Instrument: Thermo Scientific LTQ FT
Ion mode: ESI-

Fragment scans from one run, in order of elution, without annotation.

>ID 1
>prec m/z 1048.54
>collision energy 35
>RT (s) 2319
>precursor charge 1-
mass       I
---------------------
710.06     3
1002.24    100

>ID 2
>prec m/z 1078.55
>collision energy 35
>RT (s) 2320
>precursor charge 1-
mass       I
---------------------
1032.24    100

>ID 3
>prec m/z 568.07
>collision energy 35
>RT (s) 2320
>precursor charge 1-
mass       I
---------------------
206.98     16
218.99     3
303.90     18
347.78     100
348.70     7
484.85     4
487.86     3
500.79     4
510.98     3
520.66     6
521.32     4
522.02     3
549.90     6

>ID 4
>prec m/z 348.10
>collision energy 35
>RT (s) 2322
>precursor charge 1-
mass       I
---------------------
206.96     96
207.99     3
290.88     24
304.02     100
304.95     6

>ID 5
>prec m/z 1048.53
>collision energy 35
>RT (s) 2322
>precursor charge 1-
mass       I
---------------------
668.13     6
709.92     7
1002.19    100

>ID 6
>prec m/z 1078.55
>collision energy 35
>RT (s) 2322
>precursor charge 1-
mass       I
---------------------
1032.23    100

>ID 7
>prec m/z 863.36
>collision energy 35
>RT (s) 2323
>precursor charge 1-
mass       I
---------------------
492.87     4
502.77     2
714.72     4
798.85     6
816.42     17
817.11     100

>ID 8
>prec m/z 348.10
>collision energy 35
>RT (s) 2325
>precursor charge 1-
mass       I
---------------------
206.97     97
208.09     3
279.01     2
290.89     25
304.00     100
304.98     4

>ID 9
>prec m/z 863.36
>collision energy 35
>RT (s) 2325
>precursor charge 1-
mass       I
---------------------
415.15     3
492.81     2
502.88     3
714.67     4
798.83     7
816.97     100

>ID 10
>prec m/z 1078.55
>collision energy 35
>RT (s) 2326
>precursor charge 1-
mass       I
---------------------
1030.41    3
1032.23    100

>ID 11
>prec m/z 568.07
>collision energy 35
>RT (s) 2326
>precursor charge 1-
mass       I
---------------------
207.05     15
304.09     12
324.67     3
347.84     100
348.86     5
484.13     2
487.81     2
499.37     7
500.54     4
508.76     4
521.77     8
522.82     4
549.45     3

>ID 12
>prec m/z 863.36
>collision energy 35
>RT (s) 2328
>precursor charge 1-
mass       I
---------------------
492.83     2
714.63     5
798.93     7
816.96     100

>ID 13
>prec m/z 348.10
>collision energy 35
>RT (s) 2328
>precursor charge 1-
mass       I
---------------------
206.99     96
208.06     4
290.85     23
303.98     100
305.01     5

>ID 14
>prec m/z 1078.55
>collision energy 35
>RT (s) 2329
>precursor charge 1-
mass       I
---------------------
1030.32    3
1032.24    100

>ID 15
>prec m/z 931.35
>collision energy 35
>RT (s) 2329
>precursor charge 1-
mass       I
---------------------
560.88     4
603.01     2
884.96     100
885.85     3

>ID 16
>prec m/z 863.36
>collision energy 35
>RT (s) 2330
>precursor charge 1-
mass       I
---------------------
304.84     2
484.78     2
492.84     2
502.89     3
714.80     4
798.74     7
817.01     100

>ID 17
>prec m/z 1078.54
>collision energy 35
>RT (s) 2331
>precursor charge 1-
mass       I
---------------------
1031.67    11
1032.30    100

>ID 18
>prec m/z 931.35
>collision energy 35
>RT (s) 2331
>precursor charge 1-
mass       I
---------------------
560.76     3
602.91     5
817.07     3
824.56     3
861.56     2
866.59     4
883.17     2
884.96     100
885.86     3

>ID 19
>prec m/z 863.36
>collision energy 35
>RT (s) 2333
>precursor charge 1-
mass       I
---------------------
492.96     3
502.91     3
715.06     3
798.68     6
816.97     100

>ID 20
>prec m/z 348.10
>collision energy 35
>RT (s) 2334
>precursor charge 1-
mass       I
---------------------
206.96     100
208.10     4
278.93     2
290.81     26
304.01     100
305.09     5

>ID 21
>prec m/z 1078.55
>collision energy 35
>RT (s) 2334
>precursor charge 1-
mass       I
---------------------
1031.17    3
1032.27    100

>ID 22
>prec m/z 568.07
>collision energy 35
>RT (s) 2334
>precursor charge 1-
mass       I
---------------------
207.01     17
218.97     3
304.09     12
347.86     100
348.88     5
482.55     2
500.62     3
508.70     3
521.75     4

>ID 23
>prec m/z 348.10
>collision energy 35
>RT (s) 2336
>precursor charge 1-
mass       I
---------------------
206.96     99
208.09     4
278.88     2
290.94     26
304.06     100
305.10     5

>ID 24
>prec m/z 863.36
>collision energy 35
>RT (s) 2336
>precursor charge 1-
mass       I
---------------------
305.02     2
492.80     4
502.73     2
714.81     3
798.80     3
814.98     4
816.20     7
817.07     100

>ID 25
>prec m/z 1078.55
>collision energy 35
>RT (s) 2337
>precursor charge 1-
mass       I
---------------------
1032.29    100

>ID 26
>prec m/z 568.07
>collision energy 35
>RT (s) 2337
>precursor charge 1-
mass       I
---------------------
207.05     19
218.94     7
304.12     12
324.65     4
346.70     2
347.87     100
348.92     5
432.85     2
500.83     5
520.51     2
521.97     6

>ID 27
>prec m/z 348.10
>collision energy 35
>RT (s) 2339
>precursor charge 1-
mass       I
---------------------
206.96     99
207.98     3
278.94     3
290.91     24
304.06     100
305.15     4

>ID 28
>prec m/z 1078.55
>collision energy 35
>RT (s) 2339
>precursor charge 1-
mass       I
---------------------
1030.51    3
1032.26    100

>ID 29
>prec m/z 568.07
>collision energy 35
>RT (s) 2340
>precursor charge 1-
mass       I
---------------------
207.09     18
218.86     4
303.97     21
304.94     2
324.04     2
347.84     100
348.69     5
432.60     3
500.13     6
508.73     4
521.83     7
522.74     6
534.63     2
548.16     2

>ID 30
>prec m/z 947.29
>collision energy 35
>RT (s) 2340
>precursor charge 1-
mass       I
---------------------
723.19     17
724.14     7
737.85     9
741.07     80
742.22     32
796.78     3
797.54     3
899.65     3
900.85     2
903.09     100
904.13     53
929.16     4

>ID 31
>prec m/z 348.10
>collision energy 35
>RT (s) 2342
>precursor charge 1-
mass       I
---------------------
207.02     93
208.07     5
278.91     3
290.90     27
304.00     100
305.01     8

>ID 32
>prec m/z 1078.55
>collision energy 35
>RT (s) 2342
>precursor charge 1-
mass       I
---------------------
1030.43    2
1031.49    8
1032.34    100

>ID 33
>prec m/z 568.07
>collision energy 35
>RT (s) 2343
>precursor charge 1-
mass       I
---------------------
206.99     17
218.88     4
304.12     13
347.81     100
348.78     3
432.69     5
498.75     2
500.77     2
522.29     3

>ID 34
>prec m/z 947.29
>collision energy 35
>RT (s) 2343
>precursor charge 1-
mass       I
---------------------
591.05     3
723.11     16
724.15     3
737.00     6
737.92     10
741.09     87
742.14     25
798.42     2
898.76     3
899.64     2
901.08     2
903.14     100
904.26     40
929.04     7

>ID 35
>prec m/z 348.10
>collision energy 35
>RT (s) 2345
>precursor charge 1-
mass       I
---------------------
206.94     100
208.10     3
278.87     2
290.89     25
304.04     99
305.10     5

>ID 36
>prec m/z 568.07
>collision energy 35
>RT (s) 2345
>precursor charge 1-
mass       I
---------------------
207.05     24
218.93     4
304.08     22
347.88     100
432.09     4
498.69     3
500.83     6
506.48     2
520.42     2
521.75     9
522.91     5
534.07     2
536.85     3

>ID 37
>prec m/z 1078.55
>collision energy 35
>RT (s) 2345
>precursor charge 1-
mass       I
---------------------
1030.72    2
1032.22    100

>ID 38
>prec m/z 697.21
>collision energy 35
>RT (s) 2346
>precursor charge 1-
mass       I
---------------------
207.21     24
304.21     31
323.13     36
347.89     100
533.19     42
537.88     33
593.08     71
599.36     63
600.30     28
618.99     45
640.83     25
650.87     29
651.96     39
653.01     60

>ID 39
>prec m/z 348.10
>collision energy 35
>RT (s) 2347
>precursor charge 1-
mass       I
---------------------
206.96     97
208.04     3
278.84     3
290.82     27
304.03     100
305.19     4

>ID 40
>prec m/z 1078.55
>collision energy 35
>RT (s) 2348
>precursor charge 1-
mass       I
---------------------
1030.47    3
1032.26    100

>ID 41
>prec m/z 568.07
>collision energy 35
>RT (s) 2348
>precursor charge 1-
mass       I
---------------------
207.01     15
218.96     3
304.18     12
347.86     100
349.05     2
498.79     2
500.64     4
508.83     3
510.92     4
520.83     2
521.87     4
522.75     2

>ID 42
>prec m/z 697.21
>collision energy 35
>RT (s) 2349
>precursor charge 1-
mass       I
---------------------
206.98     30
347.93     100
504.30     21
533.11     47
538.34     25
593.14     56
599.37     75
601.65     34
619.10     65
628.43     26
640.67     25
650.39     19
652.91     28
663.34     19

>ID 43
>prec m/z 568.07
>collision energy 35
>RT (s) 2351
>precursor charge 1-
mass       I
---------------------
206.99     16
218.85     3
304.09     17
347.88     100
348.99     4
484.53     2
500.29     5
521.20     4
522.93     4
536.28     3

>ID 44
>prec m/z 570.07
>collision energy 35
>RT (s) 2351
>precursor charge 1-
mass       I
---------------------
207.07     18
208.03     4
209.22     4
220.95     4
304.05     21
305.08     6
347.85     100
348.94     40
350.00     6
500.82     5
501.82     5
502.77     8
525.35     4
550.29     4

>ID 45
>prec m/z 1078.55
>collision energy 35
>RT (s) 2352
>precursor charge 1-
mass       I
---------------------
1031.59    6
1032.31    100
1033.37    3

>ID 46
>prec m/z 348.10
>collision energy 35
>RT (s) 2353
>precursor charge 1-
mass       I
---------------------
206.99     94
208.15     3
290.96     26
304.01     100
305.12     5

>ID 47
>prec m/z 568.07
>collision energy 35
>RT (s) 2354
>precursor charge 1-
mass       I
---------------------
207.01     21
303.43     4
304.05     21
347.92     100
348.94     3
499.65     3
500.61     3
506.02     6
511.09     3
520.56     4
521.84     11
530.10     3
535.26     3
536.19     3

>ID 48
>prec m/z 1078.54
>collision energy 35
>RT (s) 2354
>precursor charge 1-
mass       I
---------------------
1008.33    3
1032.30    100

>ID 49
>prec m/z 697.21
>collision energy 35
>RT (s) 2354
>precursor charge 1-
mass       I
---------------------
206.93     30
348.03     100
368.17     35
530.00     34
532.67     40
537.91     30
541.20     39
593.14     58
594.09     32
599.31     98
600.34     42
638.65     43
640.63     55
653.02     37

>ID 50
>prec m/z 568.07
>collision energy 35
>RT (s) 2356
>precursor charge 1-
mass       I
---------------------
207.02     17
218.77     4
304.08     21
325.12     3
347.75     100
348.80     6
430.80     3
500.13     4
500.92     7
508.82     3
521.19     6
521.98     7
534.51     3
549.62     5

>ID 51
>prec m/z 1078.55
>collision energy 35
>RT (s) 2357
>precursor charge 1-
mass       I
---------------------
870.20     2
1032.34    100

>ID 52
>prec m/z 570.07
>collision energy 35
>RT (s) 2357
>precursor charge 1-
mass       I
---------------------
207.06     16
208.09     3
208.85     5
221.02     2
304.05     20
305.12     4
347.83     100
348.93     28
349.90     19
366.61     3
502.67     6
522.74     4
524.25     5
524.98     6

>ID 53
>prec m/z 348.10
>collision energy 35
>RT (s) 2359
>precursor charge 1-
mass       I
---------------------
206.96     98
208.05     4
278.92     3
290.85     26
303.98     100
305.07     5

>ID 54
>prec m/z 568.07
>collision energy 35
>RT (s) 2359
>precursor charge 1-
mass       I
---------------------
207.01     18
304.03     12
347.84     100
348.76     6
498.61     5
505.93     3
508.94     2
520.84     3
521.86     4

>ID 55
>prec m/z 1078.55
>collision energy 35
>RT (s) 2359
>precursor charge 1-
mass       I
---------------------
1032.23    100
1034.24    3

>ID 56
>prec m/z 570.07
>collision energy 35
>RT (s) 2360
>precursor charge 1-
mass       I
---------------------
207.00     23
304.02     20
347.76     100
348.81     34
349.90     10
432.98     6
484.82     4
501.53     6
503.08     3
511.05     4
522.88     3
523.76     5
525.06     16
537.14     5

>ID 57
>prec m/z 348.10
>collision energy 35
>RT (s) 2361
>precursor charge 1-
mass       I
---------------------
206.92     100
207.99     3
278.90     2
290.88     21
304.03     95
305.10     5

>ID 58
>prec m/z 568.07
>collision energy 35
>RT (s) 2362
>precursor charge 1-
mass       I
---------------------
201.09     3
206.89     13
218.84     2
304.17     15
347.83     100
348.77     3
432.91     3
498.57     4
499.53     3
500.81     8
509.18     2
520.69     3
525.07     6
548.34     3

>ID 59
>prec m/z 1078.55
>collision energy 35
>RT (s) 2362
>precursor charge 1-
mass       I
---------------------
1032.20    100

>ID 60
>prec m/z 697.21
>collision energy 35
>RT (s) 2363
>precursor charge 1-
mass       I
---------------------
207.10     19
347.90     100
538.20     17
581.95     23
593.04     94
594.03     27
599.42     73
601.41     23
619.24     31
640.11     23
640.84     32
649.66     34
653.15     36
662.85     21

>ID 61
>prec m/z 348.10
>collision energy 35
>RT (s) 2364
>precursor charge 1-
mass       I
---------------------
206.99     98
208.06     4
278.82     3
290.89     25
303.96     100
305.06     8

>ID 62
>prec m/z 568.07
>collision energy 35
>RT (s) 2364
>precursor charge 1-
mass       I
---------------------
201.25     4
207.04     22
218.85     3
304.00     14
322.95     3
347.87     100
349.17     5
432.78     4
498.74     4
500.80     3
520.90     4
521.97     12
525.03     17
536.05     3

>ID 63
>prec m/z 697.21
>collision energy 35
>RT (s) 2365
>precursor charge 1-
mass       I
---------------------
207.13     21
347.81     90
538.18     30
541.17     20
593.07     100
593.87     23
599.37     54
600.31     28
619.00     59
619.99     17
638.73     17
640.73     20
649.84     17
650.99     26

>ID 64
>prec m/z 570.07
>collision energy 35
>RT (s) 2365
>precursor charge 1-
mass       I
---------------------
201.11     12
207.13     15
304.03     17
347.85     100
348.92     32
349.83     12
407.17     3
502.89     6
522.86     5
523.71     7
525.06     44
526.18     7
526.97     3
550.58     4

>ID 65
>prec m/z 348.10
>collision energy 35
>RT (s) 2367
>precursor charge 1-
mass       I
---------------------
206.98     94
208.00     3
290.88     24
304.05     100
305.15     4

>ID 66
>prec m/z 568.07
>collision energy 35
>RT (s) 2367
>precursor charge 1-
mass       I
---------------------
201.15     11
206.89     12
218.85     4
304.11     17
322.92     6
325.10     2
347.79     100
348.92     3
500.71     6
510.99     3
521.10     3
525.10     27

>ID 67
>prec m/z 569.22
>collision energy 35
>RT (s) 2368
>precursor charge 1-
mass       I
---------------------
201.14     14
207.04     17
219.02     3
220.97     2
245.20     2
304.12     14
347.90     100
348.81     13
349.79     2
499.69     3
521.91     3
525.15     19
526.18     9
535.98     3

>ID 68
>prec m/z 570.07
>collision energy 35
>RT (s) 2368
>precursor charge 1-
mass       I
---------------------
201.06     23
207.05     26
208.23     4
220.96     7
304.14     21
347.88     100
348.93     30
349.85     11
432.84     6
500.43     5
502.42     9
523.95     6
524.98     48
526.18     15

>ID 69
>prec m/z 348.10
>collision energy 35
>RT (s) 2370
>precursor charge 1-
mass       I
---------------------
206.95     91
208.10     5
278.93     3
290.83     24
304.03     100
305.09     5

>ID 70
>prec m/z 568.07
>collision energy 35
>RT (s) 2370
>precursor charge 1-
mass       I
---------------------
201.14     18
206.98     25
303.94     23
347.89     100
362.88     4
416.17     4
432.85     3
498.72     6
499.56     3
500.30     3
501.09     4
510.87     3
521.80     7
525.15     27

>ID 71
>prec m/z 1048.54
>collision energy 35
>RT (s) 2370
mass       I
---------------------
507.02     3
668.22     7
710.10     7
967.98     2
1002.22    100

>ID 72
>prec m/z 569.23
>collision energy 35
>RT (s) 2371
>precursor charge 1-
mass       I
---------------------
201.20     12
207.02     17
218.94     6
304.04     15
305.01     3
347.80     100
348.84     23
407.15     5
500.22     3
509.23     3
521.88     3
522.97     2
525.06     16
525.94     4

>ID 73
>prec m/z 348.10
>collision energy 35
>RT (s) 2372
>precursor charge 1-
mass       I
---------------------
206.99     90
208.08     3
278.86     2
290.82     24
303.97     100
304.96     6

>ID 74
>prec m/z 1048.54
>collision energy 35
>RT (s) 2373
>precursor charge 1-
mass       I
---------------------
524.89     2
668.13     8
710.09     8
727.54     2
968.08     2
1002.26    100

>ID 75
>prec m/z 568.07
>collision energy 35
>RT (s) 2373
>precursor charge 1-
mass       I
---------------------
201.11     10
207.00     23
218.98     4
303.97     19
347.80     100
348.85     5
484.80     2
498.77     3
499.88     2
521.78     4
522.75     6
525.15     11

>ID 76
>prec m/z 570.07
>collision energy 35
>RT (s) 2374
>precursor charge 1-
mass       I
---------------------
201.21     12
206.98     18
208.01     4
220.90     4
304.07     13
304.98     5
347.84     100
348.90     23
349.93     16
500.48     5
522.74     4
523.69     6
525.05     26
526.27     7

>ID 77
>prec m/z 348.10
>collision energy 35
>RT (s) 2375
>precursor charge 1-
mass       I
---------------------
206.99     88
208.18     3
278.96     3
290.93     25
304.03     100
305.08     4

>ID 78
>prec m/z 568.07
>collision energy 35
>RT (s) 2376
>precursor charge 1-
mass       I
---------------------
206.94     17
207.94     2
218.95     5
304.15     21
347.77     100
348.89     5
431.87     2
477.13     4
483.04     3
499.09     4
500.77     3
521.79     7
523.03     3
525.37     4

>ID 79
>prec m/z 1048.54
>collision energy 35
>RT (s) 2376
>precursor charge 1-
mass       I
---------------------
506.98     2
524.80     4
668.11     15
710.04     18
727.90     6
924.00     3
968.19     7
969.30     3
970.10     3
1002.21    100

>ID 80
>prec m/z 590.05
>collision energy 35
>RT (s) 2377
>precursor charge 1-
mass       I
---------------------
206.85     75
304.02     69
305.01     9
448.90     100
449.83     19
520.46     11
522.08     10
522.86     69
531.96     80
532.85     16
542.15     13
542.94     15
545.64     11
567.28     17

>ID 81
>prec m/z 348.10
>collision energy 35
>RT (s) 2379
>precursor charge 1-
mass       I
---------------------
206.95     100
208.11     4
279.02     2
290.90     26
304.03     95
305.16     4

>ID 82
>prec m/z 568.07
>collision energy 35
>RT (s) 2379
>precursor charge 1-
mass       I
---------------------
207.08     17
218.85     4
304.08     17
347.86     100
484.44     2
498.61     6
508.56     2
521.14     5
521.87     5
522.84     4

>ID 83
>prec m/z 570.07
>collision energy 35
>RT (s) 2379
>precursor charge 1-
mass       I
---------------------
207.11     19
304.03     15
347.84     100
348.84     29
349.91     11
416.52     3
500.63     8
501.71     5
503.02     5
522.80     5
524.09     3
525.16     10
526.02     5
538.16     4

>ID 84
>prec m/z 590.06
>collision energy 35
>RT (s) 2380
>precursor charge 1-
mass       I
---------------------
207.01     67
207.95     14
304.03     100
305.08     9
448.80     96
449.86     12
522.83     65
530.37     8
531.99     51
532.85     20
542.89     19
543.80     12
545.99     9
566.95     14

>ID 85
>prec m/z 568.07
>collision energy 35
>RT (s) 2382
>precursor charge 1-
mass       I
---------------------
206.99     17
218.86     8
304.05     13
347.75     100
348.80     2
432.67     3
499.98     3
500.70     2
520.51     2
521.70     3
522.70     4
534.31     3

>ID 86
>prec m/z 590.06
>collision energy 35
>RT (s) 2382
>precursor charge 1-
mass       I
---------------------
206.94     48
304.07     83
305.06     27
448.96     70
449.87     20
452.67     13
509.32     25
522.68     100
531.79     91
532.63     17
542.74     14
543.91     22
545.17     19
566.89     13

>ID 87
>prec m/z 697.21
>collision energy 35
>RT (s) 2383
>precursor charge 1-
mass       I
---------------------
347.92     83
494.16     34
537.99     34
592.97     83
599.46     99
600.33     36
601.35     58
619.20     100
619.99     43
628.57     26
629.62     29
640.69     31
651.01     28
653.10     93

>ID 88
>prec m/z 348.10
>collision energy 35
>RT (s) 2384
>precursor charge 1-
mass       I
---------------------
206.97     93
208.09     6
279.02     3
290.95     22
304.03     100
304.97     8

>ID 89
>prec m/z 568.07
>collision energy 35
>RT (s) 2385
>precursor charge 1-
mass       I
---------------------
207.05     24
218.91     3
304.07     17
347.89     100
348.85     4
365.13     3
476.50     2
498.96     6
500.60     9
508.47     3
509.12     5
510.84     2
521.82     8
539.27     2

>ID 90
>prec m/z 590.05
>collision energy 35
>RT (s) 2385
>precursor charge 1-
mass       I
---------------------
207.03     61
304.03     72
305.12     12
449.00     100
452.79     21
462.67     21
509.23     14
520.58     12
522.81     73
532.03     92
532.89     27
543.09     24
543.95     15
544.87     17

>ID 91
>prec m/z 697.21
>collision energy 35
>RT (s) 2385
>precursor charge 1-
mass       I
---------------------
206.92     21
347.97     97
537.95     42
592.89     67
594.19     25
599.16     100
600.26     50
619.01     29
639.46     23
640.69     32
649.88     19
651.75     50
652.59     27
653.38     18
